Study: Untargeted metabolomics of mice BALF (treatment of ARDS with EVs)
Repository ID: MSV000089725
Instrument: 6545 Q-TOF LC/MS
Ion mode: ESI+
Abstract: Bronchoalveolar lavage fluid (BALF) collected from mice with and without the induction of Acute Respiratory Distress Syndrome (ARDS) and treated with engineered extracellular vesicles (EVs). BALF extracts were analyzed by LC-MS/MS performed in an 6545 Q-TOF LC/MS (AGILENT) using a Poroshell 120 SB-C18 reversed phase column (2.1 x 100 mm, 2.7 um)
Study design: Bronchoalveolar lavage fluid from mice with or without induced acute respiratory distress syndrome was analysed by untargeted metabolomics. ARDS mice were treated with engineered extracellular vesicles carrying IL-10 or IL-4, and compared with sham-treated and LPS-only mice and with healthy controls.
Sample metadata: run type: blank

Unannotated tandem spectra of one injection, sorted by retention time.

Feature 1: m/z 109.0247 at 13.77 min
77.0066 : 2%
77.0411 : 7%
79.0137 : 13%
84.9578 : 13%
88.9679 : 7%
107.0049 : 2%
109.0244 : 100%

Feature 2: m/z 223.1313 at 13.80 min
67.0520 : 8%
81.0714 : 12%
85.0641 : 11%
111.0098 : 8%
149.0235 : 12%
181.0146 : 9%
186.9713 : 7%
190.9869 : 13%
205.0111 : 11%
207.0326 : 100%

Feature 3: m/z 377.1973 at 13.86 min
198.9153 : 7%
198.9386 : 8%
206.8800 : 5%
209.1776 : 6%
214.9149 : 5%
241.9159 : 5%
248.0441 : 5%
277.1992 : 6%
297.2406 : 100%
359.1855 : 5%

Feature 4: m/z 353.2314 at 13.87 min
89.0687 : 12%
266.1958 : 7%
270.9159 : 13%
283.0900 : 7%
302.0181 : 6%
306.0330 : 8%
307.1734 : 6%
321.2008 : 10%
335.2165 : 6%
353.2314 : 100%

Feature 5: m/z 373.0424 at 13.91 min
57.0685 : 100%
98.0977 : 90%
213.2496 : 54%
245.8859 : 63%
277.2031 : 92%
281.0728 : 55%
295.1939 : 76%
306.8532 : 68%
335.8614 : 53%
341.1978 : 54%

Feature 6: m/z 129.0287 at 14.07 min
56.9415 : 24%
64.9769 : 9%
68.9813 : 14%
72.9359 : 12%
76.9974 : 11%
79.0125 : 18%
83.0075 : 19%
84.9606 : 22%
97.0044 : 100%
109.0243 : 21%

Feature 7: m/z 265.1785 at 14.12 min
140.0401 : 5%
200.9997 : 5%
215.0101 : 5%
232.9426 : 9%
232.9807 : 7%
233.1163 : 5%
233.9150 : 4%
247.9316 : 6%
249.0901 : 5%
265.1798 : 100%

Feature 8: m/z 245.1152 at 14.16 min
84.9571 : 100%
100.0756 : 92%
152.1157 : 73%
168.9379 : 33%
180.8906 : 62%
183.0142 : 37%
194.9353 : 36%
198.8839 : 43%
228.0740 : 45%
245.1157 : 61%

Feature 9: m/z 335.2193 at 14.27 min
198.9371 : 12%
210.9483 : 9%
247.2048 : 45%
258.9943 : 17%
272.0563 : 20%
273.2175 : 17%
289.0086 : 21%
317.2094 : 44%
317.2425 : 13%
335.2206 : 100%

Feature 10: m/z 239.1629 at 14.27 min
100.1122 : 21%
107.0850 : 33%
111.0424 : 23%
160.9375 : 52%
165.0544 : 24%
179.1066 : 30%
182.1308 : 42%
193.1597 : 30%
206.8751 : 34%
239.1632 : 100%

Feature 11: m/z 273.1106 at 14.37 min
114.9706 : 61%
137.0446 : 91%
159.1378 : 74%
160.9776 : 100%
164.8741 : 37%
188.1487 : 61%
192.9376 : 50%
206.9542 : 48%
211.8569 : 45%
273.1118 : 46%

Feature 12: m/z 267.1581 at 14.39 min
87.9806 : 28%
98.9797 : 61%
101.0062 : 44%
113.0948 : 100%
128.9873 : 42%
167.0939 : 60%
188.9290 : 21%
216.9475 : 32%
224.1042 : 21%
267.1573 : 94%

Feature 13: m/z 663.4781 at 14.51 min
413.2643 : 4%
444.2166 : 3%
456.1900 : 3%
495.2652 : 15%
497.3804 : 10%
551.3250 : 19%
576.1847 : 6%
607.3918 : 18%
631.0197 : 4%
663.4801 : 100%

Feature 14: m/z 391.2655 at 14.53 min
71.0809 : 5%
83.0870 : 5%
149.0248 : 96%
167.0316 : 15%
304.2141 : 9%
329.2088 : 11%
353.1658 : 3%
391.2636 : 100%

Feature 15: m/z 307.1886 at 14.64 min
58.0736 : 10%
59.0494 : 10%
160.9921 : 38%
214.9162 : 8%
243.1785 : 10%
245.9447 : 10%
247.1354 : 9%
256.9220 : 14%
290.2483 : 8%
307.1885 : 100%

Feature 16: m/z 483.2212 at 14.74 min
57.0680 : 6%
64.9764 : 5%
100.9885 : 5%
133.0843 : 12%
303.2369 : 6%
306.1574 : 5%
311.2567 : 6%
391.2061 : 6%
393.2249 : 58%
483.2227 : 100%

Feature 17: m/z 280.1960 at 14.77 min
57.0674 : 37%
60.0805 : 100%
82.9466 : 21%
84.9590 : 79%
135.1187 : 20%
149.0233 : 39%
184.0360 : 35%
192.0971 : 28%
216.8689 : 51%
280.1919 : 73%

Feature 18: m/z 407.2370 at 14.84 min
112.0357 : 45%
133.0833 : 54%
163.0114 : 37%
176.9682 : 41%
183.0640 : 54%
303.2156 : 58%
335.1724 : 80%
352.6523 : 44%
389.1976 : 40%
407.2426 : 100%

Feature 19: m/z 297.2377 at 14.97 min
209.1149 : 6%
233.1933 : 7%
264.9577 : 8%
264.9722 : 10%
265.1837 : 5%
273.8877 : 5%
279.2330 : 24%
281.0500 : 6%
290.0623 : 5%
297.2402 : 100%

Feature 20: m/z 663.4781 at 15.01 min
57.0684 : 9%
88.0479 : 5%
96.0855 : 3%
439.2069 : 7%
495.2656 : 19%
497.3819 : 5%
551.3286 : 18%
552.3275 : 3%
607.3905 : 19%
663.4804 : 100%

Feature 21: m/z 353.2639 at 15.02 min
197.0493 : 26%
208.9943 : 25%
219.1613 : 20%
287.0075 : 50%
293.1757 : 37%
317.2903 : 20%
321.1387 : 37%
321.1999 : 18%
335.2164 : 20%
353.2692 : 100%

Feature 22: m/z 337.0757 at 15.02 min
71.0840 : 33%
81.0692 : 24%
100.9850 : 16%
227.1657 : 15%
229.0333 : 21%
258.9560 : 22%
305.0462 : 19%
305.1707 : 38%
305.2006 : 17%
337.0795 : 100%

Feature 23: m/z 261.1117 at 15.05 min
71.0876 : 22%
83.0187 : 30%
83.0834 : 33%
136.9312 : 20%
153.0036 : 24%
154.8973 : 21%
185.0311 : 25%
210.9989 : 35%
225.1320 : 21%
261.1114 : 100%

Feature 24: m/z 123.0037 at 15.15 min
77.0448 : 3%
90.9827 : 25%
95.0077 : 49%
106.9839 : 17%
123.0039 : 100%

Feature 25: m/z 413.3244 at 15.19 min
163.1112 : 2%
171.0053 : 2%
189.0159 : 2%
237.0780 : 2%
283.2708 : 1%
301.1415 : 11%
312.8934 : 2%
317.2133 : 1%
349.1677 : 3%
413.3251 : 100%

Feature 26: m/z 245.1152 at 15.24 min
60.0786 : 37%
70.0384 : 38%
84.9610 : 72%
125.0178 : 38%
147.0767 : 70%
183.0104 : 100%
208.9501 : 57%
209.0865 : 65%
212.9713 : 45%
245.1124 : 54%

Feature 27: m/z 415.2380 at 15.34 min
112.9910 : 3%
295.1944 : 100%
351.1299 : 23%
351.2178 : 8%
358.1528 : 3%
369.3856 : 4%
370.3865 : 4%
415.2406 : 10%

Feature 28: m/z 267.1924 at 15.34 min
57.0697 : 100%
81.0682 : 42%
111.0215 : 20%
149.1295 : 48%
160.8825 : 36%
191.1279 : 45%
216.9366 : 25%
232.2811 : 24%
253.1483 : 75%
267.1905 : 27%

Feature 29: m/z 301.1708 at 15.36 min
81.0694 : 75%
82.0736 : 97%
86.0948 : 70%
109.0315 : 90%
115.0566 : 65%
125.0659 : 70%
154.0856 : 61%
204.8847 : 73%
250.9464 : 100%
267.1942 : 64%

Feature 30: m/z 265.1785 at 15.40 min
84.9609 : 100%
88.9790 : 62%
109.0243 : 34%
128.9675 : 19%
134.9396 : 26%
158.8872 : 31%
163.1118 : 18%
219.0023 : 19%
233.0068 : 34%
265.1792 : 73%

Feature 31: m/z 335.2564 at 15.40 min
83.0862 : 9%
91.9772 : 8%
92.0555 : 6%
123.1156 : 12%
244.0742 : 9%
258.9302 : 6%
271.0966 : 15%
272.2022 : 17%
303.1675 : 14%
335.2584 : 100%

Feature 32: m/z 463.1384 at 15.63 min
69.0675 : 38%
163.0328 : 37%
185.1146 : 100%
292.9012 : 33%
349.9677 : 38%
367.1004 : 30%
417.1192 : 31%
431.1271 : 56%
449.1527 : 34%
463.1337 : 60%

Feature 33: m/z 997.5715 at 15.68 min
335.1268 : 57%
336.1250 : 4%
685.4364 : 100%
686.4422 : 11%

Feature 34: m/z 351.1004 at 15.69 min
90.9775 : 100%
137.0560 : 58%
219.9691 : 94%
223.9757 : 79%
243.9389 : 75%
249.0588 : 51%
269.0006 : 50%
319.0724 : 45%
319.2228 : 100%
334.2831 : 51%

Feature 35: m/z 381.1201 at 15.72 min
57.0682 : 15%
67.0537 : 7%
86.0944 : 7%
91.0539 : 100%
109.1007 : 11%
149.1231 : 10%
156.0314 : 10%
184.1348 : 7%
285.0014 : 6%
310.2630 : 7%

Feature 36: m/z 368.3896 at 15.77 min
263.9775 : 5%
287.0034 : 3%
301.1798 : 4%
319.0341 : 21%
320.0296 : 4%
336.1478 : 2%
349.8347 : 2%
351.0544 : 2%
352.2419 : 6%
368.3895 : 100%

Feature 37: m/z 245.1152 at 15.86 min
111.1157 : 23%
141.9853 : 51%
181.0159 : 37%
195.9323 : 15%
197.0239 : 100%
197.0809 : 3%
199.0037 : 16%
241.1620 : 7%

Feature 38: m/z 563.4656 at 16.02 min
87.0455 : 7%
201.0912 : 9%
237.1118 : 10%
285.2421 : 8%
335.2549 : 7%
362.9457 : 14%
390.3175 : 6%
422.7470 : 7%
517.3422 : 8%
563.4661 : 100%

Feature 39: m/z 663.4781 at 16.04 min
439.2051 : 9%
495.2670 : 26%
496.2747 : 6%
497.3850 : 7%
517.2199 : 2%
519.3610 : 2%
551.3318 : 52%
552.3318 : 4%
607.3909 : 45%
663.4811 : 100%

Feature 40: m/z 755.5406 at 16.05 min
86.0949 : 15%
146.9825 : 40%
184.0730 : 12%
238.2274 : 7%
550.4912 : 10%
571.4767 : 9%
572.4755 : 48%
695.4656 : 7%
696.4691 : 65%
755.5381 : 100%

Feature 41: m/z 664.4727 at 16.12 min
384.1416 : 4%
495.2659 : 10%
496.2728 : 17%
498.3890 : 7%
548.4742 : 4%
551.3325 : 7%
552.3326 : 43%
607.3874 : 5%
608.3932 : 27%
664.4824 : 100%

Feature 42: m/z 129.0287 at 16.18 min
55.0022 : 9%
56.9421 : 12%
68.9827 : 15%
79.0136 : 15%
97.0046 : 100%
97.0426 : 3%
107.0057 : 4%
109.0225 : 7%

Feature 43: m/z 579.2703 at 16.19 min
176.9933 : 35%
195.0034 : 46%
377.1500 : 4%
425.2623 : 4%
426.2631 : 4%
451.2116 : 4%
487.2159 : 27%
503.3250 : 6%
561.2529 : 6%
579.2709 : 100%

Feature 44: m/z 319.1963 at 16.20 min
109.1003 : 4%
110.9734 : 4%
211.0438 : 4%
217.1159 : 5%
226.9857 : 7%
256.9966 : 11%
261.1324 : 4%
268.9554 : 4%
287.0071 : 5%
319.1942 : 100%

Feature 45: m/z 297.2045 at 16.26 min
57.0341 : 100%
81.0684 : 58%
95.0844 : 77%
101.0411 : 78%
121.1005 : 48%
173.0286 : 33%
195.0964 : 67%
209.0662 : 42%
245.0847 : 40%
297.2031 : 53%

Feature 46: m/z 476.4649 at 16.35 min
86.0949 : 7%
123.0756 : 8%
255.1338 : 6%
347.1744 : 15%
395.0193 : 12%
396.0243 : 7%
403.2436 : 7%
427.0350 : 6%
459.3017 : 13%
476.4638 : 100%

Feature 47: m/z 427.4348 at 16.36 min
97.0470 : 2%
99.0611 : 3%
215.2544 : 2%
276.3185 : 1%
339.3430 : 8%
382.4039 : 1%
395.4074 : 20%
396.4095 : 1%
413.4138 : 1%
427.4342 : 100%

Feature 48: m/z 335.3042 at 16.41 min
91.0521 : 12%
136.9804 : 21%
174.9626 : 26%
225.1504 : 14%
259.1040 : 11%
284.9528 : 19%
303.1433 : 25%
303.1859 : 9%
303.2190 : 74%
335.3070 : 100%

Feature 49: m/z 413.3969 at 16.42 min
172.1131 : 2%
349.1845 : 4%
364.9788 : 1%
381.0594 : 2%
381.1384 : 1%
381.2141 : 10%
395.4033 : 1%
397.3618 : 1%
403.8406 : 1%
413.3985 : 100%

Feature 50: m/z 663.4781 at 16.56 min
99.1165 : 2%
383.1391 : 2%
439.1999 : 5%
495.2671 : 29%
498.3867 : 2%
551.3313 : 50%
552.3347 : 5%
607.3925 : 21%
608.3916 : 4%
663.4814 : 100%

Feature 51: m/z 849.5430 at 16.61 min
85.0651 : 11%
146.9814 : 8%
397.4173 : 66%
453.4766 : 48%
517.3663 : 8%
550.3257 : 7%
598.4924 : 23%
721.4750 : 14%
722.4822 : 42%
781.5562 : 100%

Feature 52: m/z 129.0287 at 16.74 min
52.9503 : 6%
56.9419 : 21%
76.9968 : 7%
79.0138 : 19%
85.0155 : 7%
94.9896 : 4%
97.0036 : 100%
109.0250 : 8%
111.1138 : 5%
115.0122 : 6%

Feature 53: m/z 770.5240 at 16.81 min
108.0810 : 16%
289.1424 : 2%
587.4929 : 3%
728.5066 : 2%
732.2501 : 2%
747.4340 : 2%
758.5641 : 5%
759.5686 : 3%
761.5807 : 2%
770.5217 : 100%

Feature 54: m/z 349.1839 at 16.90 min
57.0687 : 55%
89.0574 : 20%
109.1004 : 21%
123.1134 : 63%
187.1104 : 37%
261.1859 : 28%
317.2437 : 25%
318.0005 : 40%
331.2294 : 24%
349.1793 : 100%

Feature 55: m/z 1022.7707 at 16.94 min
546.3423 : 1%
549.3202 : 3%
685.4381 : 18%
686.2006 : 1%
686.4457 : 1%
790.4830 : 1%
910.9116 : 1%
926.5460 : 1%
1013.5271 : 1%
1022.7708 : 100%

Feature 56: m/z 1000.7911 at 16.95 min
297.1180 : 3%
495.2682 : 10%
551.3313 : 28%
607.3939 : 81%
663.4570 : 100%
664.4532 : 8%
704.3818 : 3%
721.4691 : 4%
778.5341 : 4%
808.5330 : 5%

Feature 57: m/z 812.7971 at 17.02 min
290.9931 : 8%
338.3424 : 5%
360.3216 : 5%
474.4600 : 1%
475.4608 : 16%
611.4695 : 3%
780.6089 : 1%
796.5160 : 2%
804.5384 : 3%
812.7949 : 100%

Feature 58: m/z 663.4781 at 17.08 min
57.0709 : 6%
383.1378 : 2%
495.2695 : 29%
496.2734 : 3%
497.3853 : 5%
519.3679 : 3%
551.3302 : 53%
552.3284 : 9%
607.3924 : 33%
663.4828 : 100%

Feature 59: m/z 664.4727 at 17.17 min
59.0514 : 11%
184.0735 : 12%
439.2047 : 22%
495.2657 : 24%
496.2691 : 89%
498.3919 : 18%
551.3278 : 36%
552.3328 : 100%
607.3861 : 12%
608.3974 : 85%

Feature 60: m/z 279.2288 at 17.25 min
57.0680 : 64%
71.0822 : 61%
149.0208 : 100%
149.0483 : 8%
151.1311 : 68%
195.1196 : 28%
277.1995 : 96%

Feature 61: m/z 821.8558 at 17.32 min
341.3539 : 25%
378.9831 : 1%
482.5150 : 5%
548.3324 : 2%
636.3881 : 1%
789.3456 : 2%
796.5048 : 2%
806.5637 : 1%
813.3908 : 2%
821.8541 : 100%

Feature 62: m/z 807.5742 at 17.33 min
184.0742 : 100%
185.0774 : 12%
807.5733 : 20%

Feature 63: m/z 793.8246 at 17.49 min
71.0836 : 7%
146.9810 : 11%
184.0759 : 18%
186.2219 : 9%
341.3536 : 100%
342.3540 : 9%
453.4797 : 100%
454.4825 : 7%
478.3278 : 8%
550.3277 : 7%

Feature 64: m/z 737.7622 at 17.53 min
130.1563 : 5%
164.0068 : 7%
184.0731 : 31%
185.0774 : 6%
186.0783 : 9%
187.0802 : 5%
341.3555 : 100%
342.3549 : 6%
397.4171 : 90%
398.4149 : 4%

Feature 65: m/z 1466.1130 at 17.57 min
184.0740 : 100%
185.0769 : 5%
706.5406 : 9%
707.5437 : 9%
708.5503 : 5%
732.5548 : 28%
734.5709 : 32%
758.5741 : 8%
759.5706 : 12%
1466.1134 : 87%

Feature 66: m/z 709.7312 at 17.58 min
130.1583 : 9%
184.0742 : 24%
185.0789 : 9%
186.0778 : 3%
341.3537 : 12%
369.3854 : 100%
370.3864 : 5%

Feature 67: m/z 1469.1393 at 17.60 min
184.0740 : 100%
185.0775 : 5%
734.5707 : 42%
735.5739 : 34%
748.5952 : 3%
749.5880 : 3%
1238.5050 : 4%
1469.1355 : 85%

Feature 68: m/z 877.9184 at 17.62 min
397.4169 : 94%
398.4196 : 15%
479.4942 : 4%
480.5005 : 8%
481.5106 : 100%

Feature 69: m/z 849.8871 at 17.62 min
144.0789 : 5%
214.2527 : 5%
369.3857 : 100%
370.3853 : 9%
397.4163 : 91%
398.4161 : 5%
453.4801 : 92%
480.4981 : 8%
481.5133 : 32%
781.5587 : 5%

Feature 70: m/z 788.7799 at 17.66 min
370.3869 : 4%
391.3676 : 100%
392.3711 : 63%
419.3995 : 67%
420.4015 : 69%
625.5106 : 4%
691.2898 : 4%

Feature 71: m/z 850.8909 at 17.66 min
186.2239 : 7%
369.3839 : 72%
370.3885 : 77%
397.4154 : 80%
398.4202 : 100%
453.4792 : 81%
454.4457 : 8%
454.4826 : 87%
481.5096 : 51%
482.5147 : 92%

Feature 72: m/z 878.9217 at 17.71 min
71.0844 : 3%
184.0748 : 6%
186.2216 : 5%
397.4157 : 100%
398.4193 : 62%
399.4191 : 5%
480.4958 : 5%
481.5118 : 48%
482.5138 : 98%
579.4733 : 3%

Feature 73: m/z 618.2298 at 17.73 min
114.0989 : 13%
158.1868 : 12%
249.1784 : 8%
381.2292 : 8%
420.3977 : 11%
485.2806 : 11%
551.5074 : 9%
552.5074 : 13%
586.2872 : 10%
618.2284 : 100%

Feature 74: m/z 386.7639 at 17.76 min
67.0530 : 3%
86.0966 : 25%
89.0613 : 3%
124.9991 : 5%
131.1590 : 4%
163.0151 : 8%
293.1786 : 4%
295.1958 : 100%
296.1983 : 13%
323.2268 : 15%

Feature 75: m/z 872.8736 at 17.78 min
178.0939 : 10%
180.1077 : 11%
391.3683 : 26%
392.3654 : 16%
419.3989 : 72%
420.4024 : 65%
475.4598 : 75%
476.4629 : 100%
503.4913 : 31%
504.4927 : 45%

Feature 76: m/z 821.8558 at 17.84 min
184.0771 : 1%
369.3836 : 5%
385.3550 : 2%
453.4750 : 3%
645.9821 : 1%
757.8865 : 1%
776.5447 : 1%
790.1694 : 1%
804.7876 : 3%
821.8569 : 100%

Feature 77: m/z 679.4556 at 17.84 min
57.0680 : 16%
95.0871 : 16%
295.3057 : 33%
301.2695 : 25%
369.3814 : 68%
370.3877 : 100%
531.2604 : 19%
575.1573 : 17%
583.2832 : 15%
679.4517 : 39%

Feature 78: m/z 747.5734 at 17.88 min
69.0683 : 3%
109.1029 : 4%
184.0729 : 2%
295.1137 : 1%
385.2699 : 1%
391.3569 : 2%
483.3729 : 1%
743.3692 : 1%
747.5753 : 100%

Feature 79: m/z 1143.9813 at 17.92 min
480.5005 : 2%
663.4795 : 13%
691.5131 : 11%
758.5898 : 2%
823.5496 : 2%
960.4349 : 3%
1014.0231 : 3%
1128.4259 : 3%
1128.5305 : 2%
1143.9806 : 100%

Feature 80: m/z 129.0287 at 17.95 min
56.9417 : 21%
72.0505 : 4%
76.9995 : 9%
79.0114 : 12%
83.0073 : 12%
97.0035 : 100%
109.0231 : 21%

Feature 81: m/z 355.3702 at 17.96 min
57.0704 : 100%
70.0738 : 19%
81.0688 : 13%
84.9588 : 18%
133.0285 : 10%
172.1679 : 10%
183.0689 : 99%
243.9821 : 9%
257.9986 : 13%
259.8938 : 8%

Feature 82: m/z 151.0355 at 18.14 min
55.9319 : 3%
88.9620 : 7%
103.9584 : 13%
116.9864 : 3%
118.9881 : 41%
121.0111 : 9%
133.0254 : 38%
141.9804 : 10%
148.9513 : 5%
151.0359 : 100%

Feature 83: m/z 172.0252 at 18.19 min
84.9604 : 4%
139.0176 : 5%
139.9523 : 5%
140.9670 : 4%
154.0359 : 4%
154.9787 : 9%
161.9787 : 1%
162.9559 : 9%
162.9836 : 1%
172.0242 : 100%

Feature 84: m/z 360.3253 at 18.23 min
56.0542 : 45%
64.9773 : 51%
69.0685 : 74%
214.9190 : 67%
237.8672 : 43%
279.9653 : 41%
291.9243 : 72%
292.9227 : 100%
310.8491 : 40%
360.3293 : 74%

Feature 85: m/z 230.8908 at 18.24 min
70.9782 : 12%
84.9604 : 100%
156.8893 : 45%
157.9081 : 14%
157.9274 : 15%
166.9406 : 17%
173.0458 : 17%
180.9742 : 13%
198.9391 : 47%
199.0944 : 13%

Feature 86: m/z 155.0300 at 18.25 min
84.9596 : 4%
95.0066 : 9%
122.9286 : 3%
123.0035 : 100%
137.0281 : 3%
138.9627 : 6%
145.9535 : 7%
155.0294 : 33%

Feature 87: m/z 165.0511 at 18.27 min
56.9426 : 49%
68.9827 : 17%
86.9531 : 44%
88.9687 : 100%
100.9315 : 79%
103.0142 : 41%
117.0288 : 47%
132.9029 : 10%
133.0253 : 40%
146.9367 : 11%

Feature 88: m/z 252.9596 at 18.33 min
172.9247 : 8%
188.9175 : 17%
220.8611 : 14%
220.9346 : 18%
220.9701 : 14%
221.0093 : 9%
231.1451 : 14%
234.9517 : 46%
236.2424 : 20%
252.9624 : 100%

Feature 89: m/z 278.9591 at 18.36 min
214.9175 : 78%
233.0305 : 61%
244.9198 : 62%
246.8541 : 57%
246.9195 : 62%
246.9429 : 100%
247.0092 : 49%
260.9461 : 58%
260.9685 : 49%
261.0986 : 51%

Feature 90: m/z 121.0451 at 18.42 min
56.9408 : 11%
59.0077 : 21%
60.9860 : 13%
72.9861 : 18%
75.0021 : 29%
88.9529 : 100%
88.9785 : 9%
89.0174 : 15%
93.0125 : 9%
102.9954 : 13%

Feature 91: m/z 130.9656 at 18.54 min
84.9597 : 100%
86.9736 : 3%
98.9380 : 5%
98.9523 : 4%
98.9866 : 3%
100.9312 : 12%
130.9649 : 41%

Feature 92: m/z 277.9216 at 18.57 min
162.1151 : 16%
184.9172 : 2%
231.9158 : 2%
245.8948 : 45%
245.9808 : 6%
246.0025 : 2%
259.0852 : 8%
259.9078 : 8%
259.9489 : 4%
277.9206 : 100%

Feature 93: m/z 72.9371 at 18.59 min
55.0554 : 6%
55.9343 : 25%
55.9678 : 1%
56.9629 : 10%
57.0525 : 6%
57.1596 : 2%
63.0044 : 27%
63.0277 : 2%
65.5751 : 3%
72.9369 : 100%

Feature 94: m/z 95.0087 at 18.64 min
62.9825 : 3%
64.9995 : 12%
76.9967 : 1%
85.9908 : 9%
92.9921 : 13%
95.0091 : 100%

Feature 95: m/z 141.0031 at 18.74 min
76.9987 : 3%
79.0150 : 8%
84.9592 : 11%
108.9744 : 11%
109.0258 : 19%
112.9890 : 5%
121.0422 : 7%
123.0014 : 5%
138.9863 : 8%
141.0022 : 100%

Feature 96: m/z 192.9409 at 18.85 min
84.9597 : 20%
128.9653 : 8%
146.9757 : 14%
160.9650 : 11%
161.0207 : 21%
173.9331 : 12%
174.9707 : 8%
174.9975 : 20%
183.9221 : 10%
192.9408 : 100%

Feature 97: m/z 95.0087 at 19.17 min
53.9302 : 1%
64.9966 : 2%
74.9993 : 4%
76.9990 : 16%
80.9914 : 1%
84.9576 : 2%
92.9946 : 11%
95.0087 : 100%

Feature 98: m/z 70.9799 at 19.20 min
70.9426 : 14%
70.9798 : 100%
71.0133 : 39%
71.0490 : 66%

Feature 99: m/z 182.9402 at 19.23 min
84.9596 : 32%
95.0079 : 17%
118.9279 : 29%
136.9305 : 65%
136.9882 : 28%
146.9608 : 100%
150.9126 : 26%
150.9438 : 19%
164.8757 : 27%
164.9447 : 17%

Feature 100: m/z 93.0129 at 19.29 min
75.0026 : 19%
76.8748 : 1%
84.9561 : 1%
93.0129 : 100%

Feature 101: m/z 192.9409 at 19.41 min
84.9596 : 17%
136.9533 : 15%
146.9383 : 16%
146.9784 : 55%
160.9515 : 11%
160.9832 : 15%
174.9748 : 22%
175.0267 : 11%
178.9429 : 22%
192.9405 : 100%

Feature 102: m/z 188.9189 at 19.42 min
136.9288 : 6%
139.9404 : 17%
152.9432 : 15%
156.8997 : 8%
170.8823 : 17%
170.9900 : 100%
172.0041 : 6%
188.9191 : 84%

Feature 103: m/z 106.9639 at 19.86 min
58.9690 : 9%
59.0075 : 56%
60.9863 : 35%
70.9803 : 20%
75.0024 : 100%
77.0172 : 22%
78.9866 : 7%
88.9533 : 70%
89.0183 : 20%
97.9583 : 6%

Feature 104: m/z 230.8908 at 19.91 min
84.9599 : 100%
88.9527 : 19%
154.9218 : 11%
154.9539 : 26%
156.8918 : 31%
180.9757 : 30%
182.9362 : 30%
194.9377 : 21%
198.9326 : 16%
212.9597 : 16%

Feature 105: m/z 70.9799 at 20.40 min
50.0024 : 7%
70.9813 : 100%

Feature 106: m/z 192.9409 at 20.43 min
68.9969 : 7%
84.9595 : 100%
100.9324 : 20%
104.9913 : 15%
128.9668 : 10%
129.9523 : 5%
151.9184 : 15%
161.0161 : 6%
164.9419 : 10%
192.9402 : 7%

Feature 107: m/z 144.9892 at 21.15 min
55.9314 : 17%
84.9599 : 100%
88.9554 : 17%
112.9556 : 8%
125.9383 : 12%
126.9288 : 13%
127.9654 : 8%
129.1369 : 12%
134.9412 : 13%
135.9319 : 11%

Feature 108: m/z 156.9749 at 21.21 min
84.9592 : 6%
90.9753 : 9%
98.9903 : 4%
100.9311 : 6%
124.9454 : 8%
128.9974 : 18%
138.9636 : 21%
139.0116 : 4%
156.9736 : 100%

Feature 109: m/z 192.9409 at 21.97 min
56.9416 : 22%
84.9600 : 100%
100.9302 : 46%
102.9699 : 21%
104.9955 : 24%
107.0813 : 21%
130.9773 : 18%
156.9730 : 23%
174.9742 : 33%
192.9417 : 54%

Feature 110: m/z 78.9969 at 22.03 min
60.9867 : 35%
78.9968 : 100%

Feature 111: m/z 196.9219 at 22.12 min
84.9587 : 14%
104.9588 : 7%
130.9577 : 13%
164.9427 : 8%
164.9697 : 18%
178.9122 : 11%
178.9254 : 11%
178.9534 : 8%
178.9842 : 11%
196.9198 : 100%

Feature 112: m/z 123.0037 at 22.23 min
60.9353 : 3%
66.9808 : 3%
78.9482 : 6%
84.9611 : 18%
86.9578 : 3%
95.0077 : 65%
102.9704 : 12%
104.9728 : 9%
104.9933 : 4%
123.0031 : 100%

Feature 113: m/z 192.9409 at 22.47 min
84.9595 : 11%
128.9692 : 18%
146.9354 : 10%
146.9751 : 50%
164.9016 : 9%
174.9673 : 24%
174.9945 : 14%
175.0209 : 12%
183.9046 : 16%
192.9410 : 100%

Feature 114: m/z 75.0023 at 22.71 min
51.1421 : 6%
56.9417 : 2%
56.9640 : 28%
65.9785 : 33%
75.0019 : 100%

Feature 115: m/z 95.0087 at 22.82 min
58.9685 : 9%
63.9698 : 3%
64.9965 : 7%
65.0299 : 1%
75.0003 : 3%
76.9978 : 21%
92.9926 : 14%
95.0092 : 100%

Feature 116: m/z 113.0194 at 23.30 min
68.9824 : 9%
76.9950 : 7%
84.9233 : 3%
84.9601 : 56%
94.9474 : 6%
95.0092 : 100%
95.0463 : 7%
98.9739 : 9%
103.9515 : 11%
113.0192 : 93%

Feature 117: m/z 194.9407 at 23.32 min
56.9658 : 25%
64.9749 : 11%
84.9594 : 100%
104.9571 : 20%
116.9775 : 8%
134.9261 : 9%
140.9627 : 14%
150.9619 : 22%
166.9622 : 15%
176.9594 : 8%

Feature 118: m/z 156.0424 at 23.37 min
78.9819 : 60%
80.9903 : 29%
89.9710 : 68%
91.9479 : 35%
96.0141 : 28%
96.9713 : 36%
111.0447 : 25%
112.0533 : 85%
125.9650 : 21%
128.9590 : 100%
